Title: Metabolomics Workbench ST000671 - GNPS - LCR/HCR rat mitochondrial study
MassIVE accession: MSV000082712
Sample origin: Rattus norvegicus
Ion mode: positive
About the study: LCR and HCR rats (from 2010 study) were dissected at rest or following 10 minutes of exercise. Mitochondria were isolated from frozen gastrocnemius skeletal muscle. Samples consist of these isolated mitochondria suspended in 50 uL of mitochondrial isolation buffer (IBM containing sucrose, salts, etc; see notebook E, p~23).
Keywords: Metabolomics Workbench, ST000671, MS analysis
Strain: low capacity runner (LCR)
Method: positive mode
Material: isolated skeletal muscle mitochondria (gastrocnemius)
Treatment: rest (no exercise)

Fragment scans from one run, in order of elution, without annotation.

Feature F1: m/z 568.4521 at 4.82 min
MZ | 87.0449 | 101.0598 | 101.0677 | 121.0618 | 133.0948 | 184.0718 | 271.1523 | 327.1759 | 327.2163 | 383.2722 | 383.2894 | 439.2878 | 439.3248 | 495.4062 | 515.4743 | 551.2806 | 551.3114 | 551.4543 | 551.4697 | 559.8550 | 559.8763
Int. | 21 | 24 | 17 | 31 | 24 | 31 | 100 | 26 | 46 | 14 | 14 | 36 | 83 | 75 | 13 | 53 | 90 | 33 | 13 | 53 | 40

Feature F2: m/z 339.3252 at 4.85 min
MZ | 71.0847 | 98.9767 | 158.9965 | 166.0934 | 219.0151 | 267.2728
Int. | 37 | 39 | 100 | 34 | 78 | 29

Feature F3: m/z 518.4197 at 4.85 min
MZ | 100.1142 | 501.3332 | 518.4160
Int. | 41 | 8 | 100

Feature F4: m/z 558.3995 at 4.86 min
MZ | 57.0740 | 87.0423 | 88.1112 | 121.0665 | 135.0786 | 147.0848 | 175.0934 | 277.2150 | 315.2623 | 373.2408 | 462.9820 | 558.4001
Int. | 3 | 1 | 1 | 3 | 2 | 1 | 1 | 3 | 2 | 1 | 1 | 100

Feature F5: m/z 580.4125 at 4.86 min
MZ | 57.0746 | 91.0564 | 121.0626 | 133.0906 | 147.0814 | 165.0906 | 191.0880 | 209.1173 | 233.1896 | 259.1998 | 277.2192 | 333.2806 | 431.7414 | 511.3422 | 578.5730 | 580.4142
Int. | 1 | 2 | 1 | 1 | 1 | 4 | 1 | 1 | 3 | 1 | 1 | 1 | 1 | 1 | 1 | 100

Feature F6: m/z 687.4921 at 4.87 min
MZ | 59.0629 | 627.3170 | 627.3373 | 627.3595 | 669.4304 | 687.4935
Int. | 6 | 84 | 26 | 9 | 12 | 100

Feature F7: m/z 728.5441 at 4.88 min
MZ | 100.1167 | 165.0936 | 197.1772 | 657.9567 | 711.3995 | 728.5448
Int. | 5 | 1 | 5 | 1 | 4 | 100

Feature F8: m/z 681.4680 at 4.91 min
MZ | 509.1887 | 565.2485 | 591.2894 | 621.3110 | 681.4717
Int. | 10 | 31 | 4 | 100 | 100

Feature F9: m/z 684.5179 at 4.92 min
MZ | 100.1138 | 643.2932 | 684.5196
Int. | 6 | 55 | 100

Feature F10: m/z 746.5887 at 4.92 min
MZ | 88.1135 | 89.0595 | 100.1145 | 220.1691 | 227.1302 | 277.2155 | 364.2608 | 383.2626 | 574.4847 | 574.5186 | 605.5026 | 605.5187 | 746.5959
Int. | 28 | 4 | 4 | 22 | 8 | 9 | 11 | 88 | 13 | 13 | 23 | 14 | 100

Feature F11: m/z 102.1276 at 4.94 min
MZ | 58.0648 | 60.0470 | 60.0840 | 74.0962 | 102.1294
Int. | 2 | 22 | 20 | 1 | 100

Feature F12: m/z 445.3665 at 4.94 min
MZ | 121.0664 | 315.1783 | 428.3164
Int. | 8 | 17 | 100

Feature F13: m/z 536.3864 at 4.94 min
MZ | 536.1444 | 536.1771 | 536.3912 | 536.4353
Int. | 9 | 19 | 100 | 3

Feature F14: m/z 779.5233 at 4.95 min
MZ | 177.0927 | 219.1758 | 233.1888 | 321.2448 | 415.2444 | 719.2717 | 779.5346
Int. | 3 | 4 | 3 | 2 | 2 | 46 | 100

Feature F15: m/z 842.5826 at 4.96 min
MZ | 184.0707 | 278.2137 | 434.3629 | 603.5444 | 824.5674
Int. | 100 | 55 | 68 | 30 | 71

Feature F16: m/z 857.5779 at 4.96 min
MZ | 277.2141 | 385.2437 | 857.5713
Int. | 2 | 4 | 100

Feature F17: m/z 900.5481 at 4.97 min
MZ | 623.5022 | 883.5392 | 900.5532
Int. | 100 | 17 | 17

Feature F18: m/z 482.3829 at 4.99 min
MZ | 100.1146 | 447.3714 | 482.3802
Int. | 5 | 16 | 100

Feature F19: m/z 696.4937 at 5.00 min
MZ | 253.2198 | 580.5239 | 581.5321 | 696.4922
Int. | 4 | 8 | 32 | 100

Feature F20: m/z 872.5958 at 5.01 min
MZ | 59.0620 | 89.0636 | 872.5958
Int. | 4 | 3 | 100

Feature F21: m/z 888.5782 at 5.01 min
MZ | 88.0774 | 88.1141 | 133.0814 | 233.1846 | 385.2762 | 387.2886 | 389.2877 | 389.3064 | 576.4130 | 611.4824 | 611.5020 | 853.5183 | 871.5433 | 871.5550 | 879.9889
Int. | 19 | 15 | 6 | 13 | 100 | 15 | 25 | 58 | 17 | 28 | 36 | 10 | 32 | 46 | 15

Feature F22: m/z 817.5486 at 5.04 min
MZ | 163.1111 | 179.1048 | 184.0731 | 219.1731 | 308.1176 | 346.1684 | 364.1883 | 470.2217 | 526.2913 | 564.3425 | 576.2601 | 582.3456 | 632.3292 | 632.3631 | 688.3920 | 688.4228 | 744.4593 | 800.5114 | 817.5467
Int. | 9 | 6 | 1 | 28 | 2 | 1 | 3 | 12 | 8 | 3 | 4 | 6 | 17 | 2 | 24 | 2 | 25 | 18 | 100

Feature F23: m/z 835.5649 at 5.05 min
MZ | 219.1746 | 650.5232 | 835.5618
Int. | 3 | 2 | 100

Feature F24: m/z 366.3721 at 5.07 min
MZ | 88.1110 | 201.0437 | 279.0966 | 284.2926 | 366.3735
Int. | 3 | 3 | 31 | 47 | 100

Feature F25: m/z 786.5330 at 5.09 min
MZ | 184.0707 | 233.1905 | 645.4700 | 768.5408 | 786.5399
Int. | 4 | 10 | 16 | 26 | 100

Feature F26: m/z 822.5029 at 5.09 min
MZ | 184.0760 | 277.2292 | 386.1693 | 604.3099 | 604.3287 | 604.3477 | 822.4998
Int. | 7 | 1 | 3 | 2 | 2 | 4 | 100

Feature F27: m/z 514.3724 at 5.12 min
MZ | 57.0745 | 88.1143 | 100.1111 | 415.2214 | 514.3731
Int. | 1 | 1 | 20 | 26 | 100

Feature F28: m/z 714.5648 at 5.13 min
MZ | 57.0718 | 89.0568 | 93.0764 | 100.1130 | 184.0694 | 209.1154 | 403.2253 | 501.3196 | 501.3487 | 599.4454 | 615.3633 | 679.4645 | 697.5679 | 714.5709
Int. | 1 | 1 | 1 | 5 | 1 | 1 | 2 | 1 | 3 | 8 | 2 | 1 | 5 | 100

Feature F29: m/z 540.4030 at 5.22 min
MZ | 57.0728 | 100.1138 | 133.0885 | 261.1754 | 263.1974 | 273.1862 | 277.1296 | 505.3549 | 505.3771 | 540.4061
Int. | 3 | 3 | 3 | 3 | 10 | 11 | 5 | 19 | 3 | 100

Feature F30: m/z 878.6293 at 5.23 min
MZ | 601.5167 | 861.5408 | 878.6341
Int. | 100 | 12 | 95
